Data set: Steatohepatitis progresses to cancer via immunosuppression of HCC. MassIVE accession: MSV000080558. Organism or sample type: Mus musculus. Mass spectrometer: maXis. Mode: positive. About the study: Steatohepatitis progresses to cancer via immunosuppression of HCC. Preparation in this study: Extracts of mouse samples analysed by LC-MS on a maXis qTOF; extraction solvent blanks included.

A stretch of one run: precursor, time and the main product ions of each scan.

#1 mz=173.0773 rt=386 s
90.890   4%
104.006   7%
121.002   9%
131.931   10%
131.947   11%
132.000   13%
139.015   6%
149.030   11%
149.939   31%
150.014   36%
155.974   18%
167.947   8%
171.031   6%
173.077   100%

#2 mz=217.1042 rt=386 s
98.971   12%
130.994   7%
149.010   14%
153.010   10%
174.932   6%
177.007   18%
193.139   14%
193.974   10%
195.016   7%
201.101   14%
202.049   7%
206.925   9%
212.998   16%
217.102   100%

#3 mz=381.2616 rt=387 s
135.000   9%
184.982   9%
257.970   14%
277.151   15%
279.119   8%
315.976   14%
338.220   9%
339.211   13%
343.184   9%
347.739   9%
358.748   13%
360.663   14%
379.188   12%
381.261   100%

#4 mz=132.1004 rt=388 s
86.094   73%
87.099   6%
88.013   5%
113.957   6%
115.963   5%
120.962   5%
122.019   6%
132.099   100%

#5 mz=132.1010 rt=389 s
86.094   100%
90.902   7%
113.960   11%
114.958   6%
132.099   85%

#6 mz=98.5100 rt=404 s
86.002   47%
86.999   100%
88.020   71%
96.006   35%

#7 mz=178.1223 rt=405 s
119.046   22%
131.002   9%
140.016   16%
149.003   8%
159.005   15%
174.994   13%
178.120   100%

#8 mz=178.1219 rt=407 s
74.927   4%
119.047   13%
134.949   7%
142.044   8%
145.015   7%
149.008   13%
154.870   11%
167.024   7%
171.984   8%
178.120   100%

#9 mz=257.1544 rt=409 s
91.053   29%
153.063   13%
164.076   16%
178.094   17%
197.109   16%
216.125   15%
225.134   49%
234.140   100%
235.139   20%
237.142   33%
243.155   22%
246.148   90%
248.161   18%
255.154   40%

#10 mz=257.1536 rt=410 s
83.082   17%
93.069   16%
100.080   20%
170.096   17%
174.081   23%
178.099   15%
180.084   18%
184.092   26%
216.129   33%
217.157   15%
225.132   100%
234.137   98%
246.150   37%
253.112   15%

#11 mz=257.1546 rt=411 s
107.080   19%
119.087   16%
167.021   26%
177.080   20%
197.107   37%
216.129   22%
225.132   100%
226.764   17%
233.128   41%
234.136   63%
242.145   18%
243.145   42%
246.143   38%
254.202   16%

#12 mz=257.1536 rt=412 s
123.113   12%
143.052   10%
170.083   15%
178.094   14%
186.087   11%
190.091   12%
207.122   21%
225.133   48%
234.135   13%
234.824   12%
237.144   33%
243.137   17%
245.140   15%
246.150   100%

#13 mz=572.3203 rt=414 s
122.057   19%
131.000   16%
158.079   55%
176.091   37%
220.037   16%
299.258   100%
300.256   31%
413.217   15%
463.216   13%
518.296   54%
519.296   13%
526.512   20%
569.287   14%
572.321   81%

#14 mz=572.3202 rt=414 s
103.053   7%
122.056   12%
158.080   23%
176.091   8%
194.155   7%
299.256   93%
300.256   17%
518.281   41%
523.303   8%
526.501   16%
536.295   12%
543.998   9%
554.329   16%
572.317   100%

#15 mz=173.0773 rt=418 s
84.957   14%
90.901   10%
103.014   13%
126.969   11%
127.995   12%
131.934   18%
131.999   9%
148.019   10%
149.006   10%
149.940   32%
149.960   11%
157.141   11%
167.951   20%
173.078   100%

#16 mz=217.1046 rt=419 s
97.983   12%
107.974   11%
141.005   16%
144.082   12%
147.033   8%
151.933   8%
159.944   8%
160.028   9%
174.955   16%
176.971   10%
177.006   19%
189.110   14%
197.116   12%
217.104   100%

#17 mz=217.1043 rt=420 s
77.034   4%
177.919   7%
191.967   7%
192.992   9%
193.945   10%
194.983   6%
195.032   6%
217.102   100%

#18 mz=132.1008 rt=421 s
80.981   7%
86.079   13%
86.094   79%
87.099   9%
89.011   11%
90.898   6%
92.004   18%
113.937   7%
113.963   22%
121.963   11%
122.018   7%
132.100   100%

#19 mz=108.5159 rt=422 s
77.994   61%
87.001   100%
94.009   57%
97.029   39%

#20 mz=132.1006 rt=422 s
86.094   84%
89.960   10%
113.947   8%
121.966   7%
132.100   100%

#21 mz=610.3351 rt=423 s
95.085   7%
158.081   6%
175.150   8%
176.090   6%
220.038   12%
274.068   22%
337.275   100%
338.275   13%
339.288   4%
556.305   13%
557.300   6%
589.351   3%
592.318   5%
610.335   46%

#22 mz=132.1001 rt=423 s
86.093   100%
116.970   6%
132.100   48%

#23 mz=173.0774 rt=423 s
90.902   12%
95.082   8%
108.981   7%
115.035   10%
120.957   6%
131.932   13%
131.975   9%
148.181   6%
149.000   8%
149.936   11%
150.015   27%
167.959   8%
168.013   11%
173.075   100%

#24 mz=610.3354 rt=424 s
81.068   5%
122.057   6%
158.080   10%
176.094   5%
220.035   8%
274.070   15%
276.073   5%
337.275   100%
338.278   19%
419.984   5%
556.302   26%
607.439   6%
608.347   5%
610.337   65%

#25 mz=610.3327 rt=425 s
82.899   10%
135.076   11%
238.043   11%
254.714   12%
274.068   23%
337.274   100%
338.275   40%
369.334   10%
478.235   10%
516.247   10%
539.825   11%
557.301   15%
607.344   10%
610.336   87%

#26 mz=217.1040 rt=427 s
114.989   22%
167.022   10%
176.935   5%
176.985   11%
194.985   15%
195.025   16%
210.982   13%
217.104   100%

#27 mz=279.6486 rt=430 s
86.095   24%
119.084   15%
124.995   20%
146.009   16%
148.984   25%
149.014   18%
172.950   29%
177.017   23%
181.045   14%
184.068   56%
211.174   18%
221.229   14%
234.926   14%
240.102   100%

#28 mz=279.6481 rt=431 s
81.068   18%
86.093   28%
104.105   16%
112.987   12%
125.000   20%
130.024   14%
136.931   12%
181.027   27%
184.072   77%
198.969   18%
229.975   11%
240.098   100%
241.098   13%
258.036   13%

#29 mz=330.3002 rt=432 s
105.071   5%
141.010   5%
175.029   6%
239.235   8%
247.245   6%
255.224   5%
259.135   5%
270.282   8%
280.148   5%
282.282   8%
284.290   5%
312.286   7%
320.195   6%
330.301   100%

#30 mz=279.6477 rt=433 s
86.094   13%
104.109   11%
123.117   12%
124.996   19%
136.933   44%
154.939   15%
167.025   13%
184.071   57%
216.980   21%
223.028   12%
236.965   15%
240.096   100%
258.121   13%
271.154   13%

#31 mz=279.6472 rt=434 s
106.048   19%
107.078   26%
122.914   20%
124.999   66%
154.943   34%
159.046   20%
163.015   29%
165.132   25%
184.069   100%
207.010   31%
233.064   28%
240.093   54%
242.074   25%
259.123   20%

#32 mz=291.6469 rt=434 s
86.091   39%
104.106   73%
133.102   44%
154.943   41%
165.034   39%
169.055   38%
172.947   61%
181.025   39%
184.071   100%
198.964   44%
203.042   55%
240.098   77%
240.118   74%
244.154   46%

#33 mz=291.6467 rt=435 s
86.094   88%
103.036   29%
104.105   28%
124.998   51%
158.916   39%
184.071   80%
198.972   29%
215.071   36%
217.130   30%
219.074   31%
228.975   29%
240.099   100%
254.970   28%
264.061   37%

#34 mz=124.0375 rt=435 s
97.992   7%
113.961   11%
124.039   100%

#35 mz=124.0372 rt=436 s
78.029   2%
79.017   4%
80.049   6%
84.957   4%
114.016   3%
124.038   100%

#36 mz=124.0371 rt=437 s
105.018   4%
112.038   4%
113.963   2%
124.039   100%

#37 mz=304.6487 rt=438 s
118.924   48%
131.973   72%
133.098   65%
136.924   54%
176.150   63%
212.233   78%
212.966   59%
228.974   100%
240.079   59%
240.103   91%
285.292   63%
295.681   67%
295.949   48%
302.310   59%

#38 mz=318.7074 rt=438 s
81.068   14%
213.958   13%
248.163   13%
257.164   12%
266.148   12%
268.166   16%
295.159   12%
295.692   26%
304.695   39%
305.198   16%
307.200   100%
307.700   76%
316.199   13%
317.203   13%

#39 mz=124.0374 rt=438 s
97.988   4%
102.037   5%
113.958   6%
124.038   100%

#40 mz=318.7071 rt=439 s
97.988   18%
116.001   11%
145.104   11%
173.135   14%
230.147   14%
248.164   17%
275.174   14%
304.697   28%
307.197   100%
307.706   49%
308.200   12%
316.202   29%
316.704   15%
317.181   11%

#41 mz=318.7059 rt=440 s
147.117   9%
175.109   7%
239.157   12%
248.157   11%
251.158   6%
266.172   6%
287.187   8%
295.695   6%
307.200   100%
307.701   57%
308.697   6%
316.204   7%
316.707   11%
318.704   11%

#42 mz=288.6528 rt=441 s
95.083   60%
104.100   49%
167.101   36%
184.073   100%
201.934   45%
205.048   36%
240.100   79%
246.146   41%
247.107   47%
251.112   36%
256.001   60%
257.143   42%
263.244   51%
287.087   45%

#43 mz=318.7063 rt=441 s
161.047   8%
248.167   10%
251.159   8%
257.171   16%
295.169   10%
295.693   13%
296.192   9%
304.702   9%
306.175   8%
307.200   100%
307.700   53%
308.197   15%
316.211   15%
316.704   8%

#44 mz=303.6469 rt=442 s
86.095   51%
91.052   100%
104.104   38%
115.048   29%
121.980   37%
137.025   29%
172.117   29%
180.958   29%
184.071   88%
212.236   34%
246.986   29%
274.110   30%
284.144   37%
284.290   35%

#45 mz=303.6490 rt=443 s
86.091   63%
91.052   55%
104.105   100%
112.991   62%
130.078   44%
167.042   48%
184.076   59%
202.966   79%
229.110   44%
254.093   45%
258.133   44%
285.181   41%
294.676   55%
295.170   55%

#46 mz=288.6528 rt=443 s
95.085   79%
131.974   50%
139.013   48%
154.942   94%
167.047   58%
184.072   100%
203.180   56%
207.062   54%
234.067   63%
240.076   48%
255.208   79%
258.163   50%
259.113   46%
259.158   54%

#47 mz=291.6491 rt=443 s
104.103   85%
105.034   40%
105.110   38%
130.999   62%
157.018   41%
162.949   43%
166.058   38%
181.109   47%
184.076   100%
216.981   38%
240.110   75%
253.125   38%
255.136   51%
262.117   46%

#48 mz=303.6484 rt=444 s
104.103   56%
122.094   29%
130.997   31%
136.927   50%
161.131   41%
174.083   30%
184.072   41%
188.148   30%
200.997   31%
212.238   100%
228.946   28%
282.147   38%
284.286   29%
295.102   30%

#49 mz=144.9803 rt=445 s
102.965   3%
121.964   100%
122.018   5%
123.963   10%
131.962   16%
133.954   6%
144.981   83%

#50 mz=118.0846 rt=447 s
80.937   6%
93.992   10%
108.015   8%
118.086   100%

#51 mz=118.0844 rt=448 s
107.023   10%
108.023   16%
118.085   100%

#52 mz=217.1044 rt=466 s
107.087   7%
115.959   10%
120.078   10%
140.980   13%
144.060   11%
150.991   15%
151.933   10%
167.027   16%
176.975   10%
186.081   8%
194.991   13%
205.127   12%
212.978   10%
217.104   100%

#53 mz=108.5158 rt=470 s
81.047   25%
87.001   100%
96.007   63%
97.952   13%

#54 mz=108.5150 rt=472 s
87.002   100%
95.009   15%
97.951   10%
105.012   7%

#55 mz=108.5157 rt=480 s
86.004   12%
87.001   12%
96.008   58%
97.512   6%
98.509   100%
98.623   9%
98.655   13%
98.671   14%

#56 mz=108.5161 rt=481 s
77.996   59%
87.010   41%
96.007   100%
98.010   27%
105.025   29%

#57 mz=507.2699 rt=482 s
86.092   5%
104.105   12%
124.938   5%
124.997   5%
126.146   4%
184.072   15%
195.000   16%
232.988   5%
306.281   5%
313.272   9%
314.279   5%
339.291   4%
465.228   6%
507.272   100%

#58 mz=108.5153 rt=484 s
86.003   20%
87.517   10%
89.503   31%
90.946   9%
95.509   11%
96.022   13%
97.511   10%
98.470   8%
98.487   9%
98.511   100%
98.542   5%

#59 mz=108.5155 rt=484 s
80.921   24%
87.000   32%
96.008   100%

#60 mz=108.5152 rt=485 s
77.995   100%
82.993   30%
87.000   24%
96.008   60%

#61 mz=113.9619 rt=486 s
90.945   29%
95.046   13%
113.960   100%

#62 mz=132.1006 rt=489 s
86.094   100%
91.056   16%
112.028   10%
113.963   31%
115.887   5%
121.964   39%
132.100   73%

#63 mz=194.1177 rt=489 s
93.067   7%
107.956   6%
135.045   29%
135.098   5%
136.026   7%
136.046   6%
167.023   9%
168.947   6%
169.967   9%
170.957   5%
171.960   5%
177.015   6%
179.079   6%
194.114   100%

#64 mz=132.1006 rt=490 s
86.093   67%
87.096   5%
88.004   6%
90.902   10%
90.947   6%
98.017   8%
108.912   6%
113.959   4%
119.028   5%
121.964   14%
132.100   100%

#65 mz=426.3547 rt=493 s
85.025   100%
177.165   39%
187.142   61%
191.122   32%
193.060   44%
193.150   40%
197.089   34%
205.156   95%
220.183   35%
221.192   31%
241.195   34%
367.292   39%
407.340   44%
415.061   31%

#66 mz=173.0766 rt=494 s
131.925   27%
131.998   11%
132.167   13%
133.007   8%
150.011   15%
153.956   8%
156.984   6%
160.994   11%
167.944   5%
169.950   12%
173.078   100%

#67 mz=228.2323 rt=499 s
139.998   10%
148.091   7%
159.004   10%
163.004   6%
163.967   7%
177.032   10%
186.950   9%
186.998   4%
189.890   6%
205.025   6%
216.063   8%
217.024   10%
228.231   100%

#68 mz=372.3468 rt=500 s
109.099   13%
248.162   13%
282.107   13%
296.291   18%
308.028   12%
310.313   21%
327.680   15%
328.327   16%
329.322   18%
332.098   13%
342.109   13%
356.322   31%
360.056   13%
372.344   100%

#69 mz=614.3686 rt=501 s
122.059   14%
140.069   23%
158.082   16%
166.138   12%
176.090   15%
226.941   13%
341.304   73%
342.304   17%
523.206   16%
550.181   12%
560.346   33%
561.336   19%
612.445   18%
614.362   100%

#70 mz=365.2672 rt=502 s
83.083   7%
199.151   8%
219.069   7%
219.145   8%
248.977   7%
258.996   7%
280.095   6%
290.858   6%
307.270   7%
323.812   7%
347.349   10%
363.248   23%
363.695   6%
365.267   100%

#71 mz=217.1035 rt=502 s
116.004   8%
124.118   7%
128.981   7%
131.001   15%
167.022   8%
174.947   7%
175.949   8%
177.017   7%
178.968   8%
192.982   7%
194.000   8%
195.010   8%
211.025   9%
217.103   100%

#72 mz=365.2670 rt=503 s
125.113   4%
159.017   4%
191.974   5%
221.040   9%
226.251   5%
230.212   4%
273.114   5%
317.871   5%
326.930   4%
335.137   4%
336.156   5%
359.853   4%
363.253   22%
365.268   100%

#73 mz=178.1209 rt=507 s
94.939   12%
96.986   6%
116.970   7%
119.046   9%
131.001   7%
135.075   16%
149.019   11%
159.009   8%
178.120   100%

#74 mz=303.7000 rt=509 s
117.070   16%
131.081   15%
133.100   15%
159.117   21%
161.040   19%
161.133   16%
175.151   22%
190.964   27%
192.958   20%
210.964   18%
251.170   29%
287.152   21%
292.195   100%
292.703   60%

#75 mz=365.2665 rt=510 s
123.044   6%
135.078   5%
173.094   5%
218.076   6%
235.161   5%
249.184   6%
264.175   5%
310.155   8%
326.138   6%
341.016   5%
347.069   4%
362.447   5%
363.251   49%
365.265   100%

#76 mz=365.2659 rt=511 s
187.034   5%
199.977   4%
248.971   6%
253.105   5%
263.074   5%
288.119   5%
289.689   7%
302.145   7%
317.195   5%
323.253   8%
323.704   11%
340.183   5%
363.257   48%
365.267   100%

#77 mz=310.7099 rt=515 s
147.118   14%
231.162   20%
240.165   53%
249.165   15%
250.172   13%
264.265   13%
287.696   17%
292.264   52%
296.702   13%
299.201   100%
299.696   50%
300.199   30%
308.204   16%
308.705   23%

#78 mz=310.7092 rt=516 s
116.002   7%
147.114   10%
231.161   46%
240.162   46%
247.239   8%
249.168   28%
288.196   14%
292.262   19%
299.201   100%
299.702   48%
300.204   27%
301.199   8%
308.207   14%
308.701   13%

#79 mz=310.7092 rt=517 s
97.988   8%
231.160   22%
240.163   63%
241.171   7%
249.172   18%
278.168   5%
287.702   5%
292.259   12%
296.699   5%
299.202   100%
299.703   41%
300.204   7%
308.209   24%
308.711   9%

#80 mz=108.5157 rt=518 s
77.997   93%
86.002   45%
87.003   100%
96.007   52%

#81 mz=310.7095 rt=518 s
97.991   8%
133.100   7%
231.160   15%
240.164   45%
249.169   17%
287.691   12%
292.264   8%
297.195   7%
299.203   100%
299.701   55%
300.206   20%
308.208   40%
308.707   17%
309.131   7%

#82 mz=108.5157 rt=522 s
87.002   88%
95.000   100%
96.007   39%

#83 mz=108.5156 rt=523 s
77.996   65%
87.001   100%
96.005   23%
99.009   35%

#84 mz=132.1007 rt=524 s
84.005   9%
86.093   100%
98.986   9%
111.015   6%
113.962   11%
114.052   6%
115.034   4%
120.017   4%
121.024   7%
121.962   4%
123.961   6%
126.998   6%
132.100   60%

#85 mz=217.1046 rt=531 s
113.962   21%
149.019   12%
151.936   19%
151.947   19%
152.974   8%
174.945   10%
175.927   9%
177.017   9%
193.157   12%
195.016   11%
195.103   11%
197.119   13%
205.125   19%
217.105   100%

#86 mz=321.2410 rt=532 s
83.085   7%
129.103   8%
147.114   7%
174.138   7%
227.178   7%
227.817   9%
265.270   7%
268.184   7%
281.937   9%
285.221   8%
291.688   10%
300.190   7%
308.682   9%
321.239   100%

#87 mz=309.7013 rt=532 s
148.062   16%
173.137   24%
189.780   17%
206.127   36%
239.159   53%
248.160   31%
287.184   26%
295.692   36%
296.189   17%
298.191   100%
298.697   43%
299.192   19%
307.200   31%
307.700   24%

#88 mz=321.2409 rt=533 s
105.067   100%
118.967   57%
141.977   53%
177.121   51%
192.957   53%
197.006   57%
201.120   55%
207.176   51%
215.111   83%
232.179   79%
234.105   60%
308.191   53%
317.699   70%
319.225   53%

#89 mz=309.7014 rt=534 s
161.131   9%
182.118   9%
188.098   11%
230.153   24%
239.157   29%
243.147   8%
248.158   10%
257.166   28%
263.907   8%
266.178   14%
298.193   100%
298.696   32%
307.200   24%
307.701   21%

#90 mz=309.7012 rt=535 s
187.148   12%
230.143   12%
239.154   41%
248.165   15%
257.167   16%
262.833   11%
266.173   12%
287.185   11%
295.689   15%
298.194   100%
298.695   68%
299.196   20%
307.198   49%
307.703   24%

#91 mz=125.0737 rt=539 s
84.960   100%
108.959   45%
115.959   49%
121.023   68%
